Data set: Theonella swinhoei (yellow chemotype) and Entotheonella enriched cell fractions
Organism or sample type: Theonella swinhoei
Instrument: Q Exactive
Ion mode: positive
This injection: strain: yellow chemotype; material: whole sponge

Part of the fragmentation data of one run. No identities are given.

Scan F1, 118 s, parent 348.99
# High (>30%)
98.985
# Mid (10-30%)
80.948	90.977	107.967	135.003	139.016	176.989
# Low (<10%)
62.983	82.946	87.982	88.979	89.060	100.989	104.993	113.060	119.008	128.954	129.052	140.959	157.083	174.992	190.051	196.974	198.017	272.982	274.979	347.133

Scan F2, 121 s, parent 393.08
# High (>30%)
149.023
# Mid (10-30%)
88.979	90.977	107.967	113.060	135.003	150.027	190.051
# Low (<10%)
82.946	87.982	89.060	104.993	106.989	119.008	128.954	140.959	157.084	158.964	167.034	171.099	172.980	186.995	198.017	245.079	281.899	356.070	357.067	391.198

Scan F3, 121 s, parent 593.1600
# High (>30%)
91.058	285.009
# Mid (10-30%)
73.048	80.948	88.979	90.977	107.967	135.003	167.056	190.051	239.095	286.010	299.062
# Low (<10%)
82.945	89.060	149.045	158.964	198.017	225.042	240.096	268.978	287.008	300.062	303.020	344.975	355.070	356.071	418.994

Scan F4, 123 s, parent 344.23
# High (>30%)
98.985	174.992
# Mid (10-30%)
89.060	133.086
# Low (<10%)
80.948	90.977	107.967	135.003	176.989	177.112	190.051	251.000	252.997

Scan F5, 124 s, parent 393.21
# High (>30%)
149.023	393.209
# Mid (10-30%)
90.977	107.967	113.060	190.051
# Low (<10%)
82.946	87.982	88.979	104.993	106.989	119.008	128.954	135.003	150.027	158.964	167.034	171.099	172.980	198.017	281.899	356.069	357.066	391.198

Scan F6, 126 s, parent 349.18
# High (>30%)
98.985	139.016	349.183
# Mid (10-30%)
80.948	90.977	107.967	113.060	135.003	174.993	176.989	272.983	274.980
# Low (<10%)
82.946	88.979	89.060	119.008	128.954	129.053	190.051	196.974	198.017	215.024	263.876	347.132

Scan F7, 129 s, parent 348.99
# High (>30%)
98.985
# Mid (10-30%)
80.949	90.977	107.967	113.060	135.003	139.015
# Low (<10%)
62.983	82.945	88.979	89.060	101.060	105.035	128.954	140.960	174.992	176.989	190.052	198.018	272.983	274.979

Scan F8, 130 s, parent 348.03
# High (>30%)
98.985
# Mid (10-30%)
107.967	135.003	174.992	176.989	272.982
# Low (<10%)
80.949	82.946	88.979	90.977	139.016	190.051	196.974	252.997

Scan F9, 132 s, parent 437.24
# High (>30%)
437.236
# Mid (10-30%)
107.967
# Low (<10%)
98.985	104.993	106.989	113.060	119.008	128.954	133.086	135.003	140.959	149.020	157.084	158.964	164.920	172.980	184.889	190.051	198.017	206.948	216.922	220.934	234.950	242.922	256.938	291.866	292.898	306.916

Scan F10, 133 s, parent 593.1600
# High (>30%)
91.058	285.010
# Mid (10-30%)
73.048	80.949	88.979	90.977	107.967	135.003	167.056	190.051	239.095	286.010	299.062
# Low (<10%)
82.946	89.061	128.954	149.045	158.964	198.017	225.043	240.096	268.978	287.008	300.062	303.020	344.976	355.070	418.994

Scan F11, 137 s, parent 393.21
# High (>30%)
149.023	393.209
# Mid (10-30%)
90.977	107.967	113.060	190.051
# Low (<10%)
82.946	87.045	87.982	88.979	89.060	104.993	106.989	119.008	128.954	135.003	140.959	150.027	157.084	158.964	167.034	171.099	172.980	186.995	198.017	281.899	356.069	391.197

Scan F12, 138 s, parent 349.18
# High (>30%)
98.985	349.183
# Mid (10-30%)
80.949	90.977	107.967	113.060	135.003	139.016	174.992	176.989	272.982	274.979
# Low (<10%)
82.946	88.979	89.060	101.060	119.008	128.954	129.053	157.084	190.051	196.975	198.018	215.024	237.003

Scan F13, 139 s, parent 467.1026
# High (>30%)
80.949	88.979	90.977	107.967	135.003	190.051
# Mid (10-30%)
82.946	87.982	91.058	104.993	119.008	128.954	158.964
# Low (<10%)
62.983	89.060	106.989	140.959	161.019	164.920	167.056	184.889	198.017	360.029	361.027	362.026	363.025	465.229	467.104

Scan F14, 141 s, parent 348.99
# High (>30%)
98.985
# Mid (10-30%)
80.949	90.977	139.016
# Low (<10%)
82.946	88.979	107.967	113.060	119.009	135.003	174.993	176.989	190.051	198.017	272.981	274.978

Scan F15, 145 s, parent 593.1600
# High (>30%)
91.058	285.009
# Mid (10-30%)
73.048	80.948	88.979	90.977	107.967	167.055	190.051	239.095	286.010	299.062
# Low (<10%)
82.946	89.060	92.057	93.037	135.003	149.045	158.964	221.083	240.095	268.978	287.008	300.062	303.020	344.977	355.070	418.996

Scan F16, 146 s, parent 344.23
# High (>30%)
98.985	174.992
# Mid (10-30%)
89.060
# Low (<10%)
80.949	90.977	107.967	133.086	135.003	176.989	177.112	251.000	252.997

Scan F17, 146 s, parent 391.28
# High (>30%)
149.023
# Mid (10-30%)
90.977
# Low (<10%)
82.945	87.982	88.979	89.060	91.058	104.993	107.967	119.008	133.086	135.003	150.027	158.964	167.034	171.099	186.995	190.051	206.949	225.043	285.010	286.010	287.007	355.069	356.070	357.067	358.068

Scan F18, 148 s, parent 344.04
# High (>30%)
98.985	174.992
# Mid (10-30%)
89.060	133.086
# Low (<10%)
80.949	90.977	107.967	176.989	177.112	251.000	252.997

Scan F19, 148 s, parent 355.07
# High (>30%)
90.977	220.935
# Mid (10-30%)
80.949	82.946	88.979	91.058	107.967	135.003	157.084	190.051	242.923	285.010
# Low (<10%)
84.960	87.982	89.060	99.045	104.993	139.016	140.959	158.964	161.096	218.972	249.185	256.938	258.895	274.978	286.011	352.986

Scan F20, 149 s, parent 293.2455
# High (>30%)
90.977
# Mid (10-30%)
80.949	84.960	149.012	158.964	191.059	204.933	208.883	226.894	232.928
# Low (<10%)
57.071	71.086	81.001	82.946	88.979	98.976	102.971	109.032	116.986	131.002	134.995	161.096	219.054	219.090	222.943	240.909	250.938	274.976

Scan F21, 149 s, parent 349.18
# High (>30%)
90.977	98.985	349.183
# Mid (10-30%)
80.948	113.060	135.003	139.016	174.992	176.989	272.982	274.978
# Low (<10%)
82.945	84.960	88.979	100.989	101.060	104.993	107.967	119.008	129.052	190.051	196.974	215.023	232.927	236.964	237.005	304.893	332.885

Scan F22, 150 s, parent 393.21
# High (>30%)
149.023	393.210
# Mid (10-30%)
90.977	113.060	190.051
# Low (<10%)
82.946	87.982	88.979	89.060	104.993	107.967	119.008	135.003	150.027	158.964	167.034	171.099	172.980	220.934	232.928	246.944	260.959	264.954	278.970	281.898	298.936	304.893	391.197

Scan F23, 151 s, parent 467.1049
# High (>30%)
80.949	90.977
# Mid (10-30%)
82.946	88.979	104.993	107.967	135.003	190.051
# Low (<10%)
62.983	64.978	87.982	91.058	119.008	128.954	158.964	198.017	220.934	234.949	236.965	242.923	262.982	264.958	304.893	326.874	344.885	354.870	465.231	467.102

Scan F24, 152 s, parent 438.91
# High (>30%)
437.236
# Mid (10-30%)
234.950
# Low (<10%)
104.993	106.989	107.967	113.060	128.954	135.003	158.964	190.051	220.935	302.938

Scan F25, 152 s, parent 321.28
# High (>30%)
90.977
# Mid (10-30%)
80.949	84.960	88.979	104.993	107.967	119.008	135.004	186.996	190.051	226.945	232.928	246.944	260.959
# Low (<10%)
82.946	149.012	158.964	184.889	226.895	245.078	250.938	253.141	253.881	264.954	276.989	278.970	319.137	319.173

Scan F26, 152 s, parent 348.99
# High (>30%)
90.977	98.985	139.015
# Mid (10-30%)
80.948	82.946	88.979	135.003
# Low (<10%)
57.071	71.086	84.960	87.983	100.989	104.993	107.967	113.060	119.008	129.052	131.002	174.992	176.989	190.051	196.974	232.927	272.983	274.977	304.892

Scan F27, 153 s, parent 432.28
# High (>30%)
90.977	133.086	158.964
# Mid (10-30%)
98.985	177.112	190.051	220.935	226.952
# Low (<10%)
90.064	104.993	107.967	119.008	119.086	131.070	134.089	135.003	159.968	161.019	198.018	208.953	232.928	234.950	246.943	248.965	296.922	314.931	365.105

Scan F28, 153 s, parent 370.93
# High (>30%)
90.977	91.058	285.010
# Mid (10-30%)
234.950	268.978	286.010	287.007	299.061	355.070
# Low (<10%)
80.948	88.979	89.060	92.057	104.993	107.967	113.060	129.055	133.086	135.003	167.056	190.051	220.935	266.999	269.979	300.062	303.020	356.070	357.069

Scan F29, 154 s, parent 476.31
# High (>30%)
133.086
# Mid (10-30%)
107.967	135.003	158.964	177.112	190.051	292.899
# Low (<10%)
104.993	119.008	128.954	131.070	134.090	167.055	172.980	175.075	186.995	198.018	204.957	220.934	225.043	226.952	234.951	239.095	242.923	248.966	253.141	299.061	310.909

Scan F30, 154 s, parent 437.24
# High (>30%)
234.950	437.236
# Mid (10-30%)
107.967	220.935
# Low (<10%)
98.985	104.993	106.989	113.060	119.008	128.954	135.003	157.084	158.964	164.920	167.008	172.980	190.051	198.018	216.923	226.951	232.930	242.922	288.921	292.901	296.924	302.937	306.915	324.922

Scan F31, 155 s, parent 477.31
# High (>30%)
133.086	135.003
# Mid (10-30%)
107.967	158.964	177.112	190.051	220.934	225.043	292.898	299.062
# Low (<10%)
104.993	119.008	128.954	131.070	134.090	167.055	172.980	186.995	198.017	204.957	216.922	226.951	234.949	239.095	242.923	248.965	288.922	355.068

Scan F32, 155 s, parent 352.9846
# High (>30%)
80.949	90.977
# Mid (10-30%)
82.946	88.979	135.003	139.016
# Low (<10%)
62.983	64.978	73.048	84.960	87.982	91.058	98.976	104.993	107.967	113.060	129.052	140.959	157.084	158.964	190.051	232.927	242.922	256.938	257.898	258.895	274.978	285.009

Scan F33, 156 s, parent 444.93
# High (>30%)
158.964	167.055	359.028	360.029
# Mid (10-30%)
103.076	104.993	107.967	133.086	135.003	149.045	172.980	190.051	225.043	342.996	361.026
# Low (<10%)
106.989	128.954	147.102	220.935	223.064	226.952	234.950	240.967	248.965	310.938	324.986	341.016	343.997

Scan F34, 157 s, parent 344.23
# High (>30%)
98.985	174.992
# Mid (10-30%)
89.060
# Low (<10%)
80.948	90.977	107.967	133.086	176.989	251.000	252.997

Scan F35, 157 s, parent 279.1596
# High (>30%)
149.023
# Mid (10-30%)
57.071	80.949	150.027
# Low (<10%)
71.086	81.001	82.946	84.960	88.979	90.948	90.977	98.976	109.032	113.060	116.986	208.883	220.884	226.893	230.868	248.879	260.959	277.141

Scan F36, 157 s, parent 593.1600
# High (>30%)
90.977	91.058	285.009
# Mid (10-30%)
73.048	80.949	88.979	107.967	158.964	167.056	190.051	239.095	286.010	299.062
# Low (<10%)
82.946	87.982	104.993	135.003	149.045	220.934	234.950	240.096	268.978	287.008	300.062	303.020	344.977	355.070	418.996

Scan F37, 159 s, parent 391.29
# High (>30%)
149.023
# Mid (10-30%)
90.977
# Low (<10%)
87.045	88.979	89.060	90.064	91.058	107.967	113.060	133.086	135.003	150.027	167.034	177.089	190.051	197.117	285.010	286.010	287.007	355.070	356.071	357.068	389.253

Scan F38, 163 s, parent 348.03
# High (>30%)
98.985
# Mid (10-30%)
174.992	176.989
# Low (<10%)
90.977	139.015	252.997	272.982

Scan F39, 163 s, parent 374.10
# High (>30%)
73.048	91.058
# Mid (10-30%)
92.058	93.055	285.009	286.010	287.007
# Low (<10%)
57.071	74.047	74.051	75.044	84.960	89.060	90.977	92.062	93.037	167.056	268.975	269.978	270.976	288.007	289.006	299.062	300.062	301.059	304.020	305.018

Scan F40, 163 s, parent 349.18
# High (>30%)
98.985
# Mid (10-30%)
139.016	174.992	176.989	272.982	349.182
# Low (<10%)
90.977	100.989	101.060	113.060	196.974	215.024	252.996	254.994	274.979

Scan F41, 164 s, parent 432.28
# High (>30%)
98.985	133.086
# Mid (10-30%)
177.112
# Low (<10%)
90.064	90.977	91.058	106.087	107.967	119.086	131.070	134.089	135.081	149.024	190.051	208.953	210.950	212.985	221.138	232.947	248.961	288.991	344.976	345.977	411.848	412.848

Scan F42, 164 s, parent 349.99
# High (>30%)
98.985
# Mid (10-30%)
139.015	174.992	176.989	272.982
# Low (<10%)
90.977	100.989	101.060	113.060	129.052	196.974	215.022	274.979

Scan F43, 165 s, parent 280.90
# High (>30%)
149.023
# Mid (10-30%)
150.027	226.893
# Low (<10%)
71.086	84.960	89.060	90.948	90.977	113.060	208.883	230.868	248.878	252.884	253.880	263.905	276.873

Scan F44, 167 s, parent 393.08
# High (>30%)
149.023
# Mid (10-30%)
150.027
# Low (<10%)
113.060	167.034	263.888	281.898

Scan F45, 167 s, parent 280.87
# High (>30%)
149.023
# Mid (10-30%)
150.027	226.893
# Low (<10%)
89.060	113.060	167.034	179.000	208.883	230.868	248.878	252.884	253.880	263.905

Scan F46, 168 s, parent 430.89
# High (>30%)
98.985	133.086
# Mid (10-30%)
177.112	208.953
# Low (<10%)
91.058	119.086	134.089	135.081	167.056	210.950	230.950	248.960	288.990	344.977	359.028	411.849	412.849

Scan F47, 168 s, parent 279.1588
# High (>30%)
149.023
# Mid (10-30%)
57.071	150.027
# Low (<10%)
81.001	84.960	90.948	109.032	113.060	208.883	226.893	230.868

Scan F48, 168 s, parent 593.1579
# High (>30%)
91.058	285.009
# Mid (10-30%)
73.048	167.055	239.095	286.010	299.061
# Low (<10%)
92.056	92.062	93.037	149.045	221.084	225.042	240.095	268.978	283.029	287.007	300.062	301.059	303.020	344.976	355.069	356.071	418.995	419.996

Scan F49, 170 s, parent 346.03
# High (>30%)
98.985	174.992
# Mid (10-30%)
176.989
# Low (<10%)
89.060	133.086	251.000	252.997

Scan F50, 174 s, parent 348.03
# High (>30%)
98.985
# Mid (10-30%)
174.992	176.989
# Low (<10%)
252.997	272.982

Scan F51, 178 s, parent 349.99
# High (>30%)
98.985
# Mid (10-30%)
113.060	139.016	174.992	176.989	272.982
# Low (<10%)
87.045	89.060	100.989	101.060	109.101	116.995	129.053	149.023	196.975	215.023	238.930	245.982	252.997	254.994	263.992	274.979
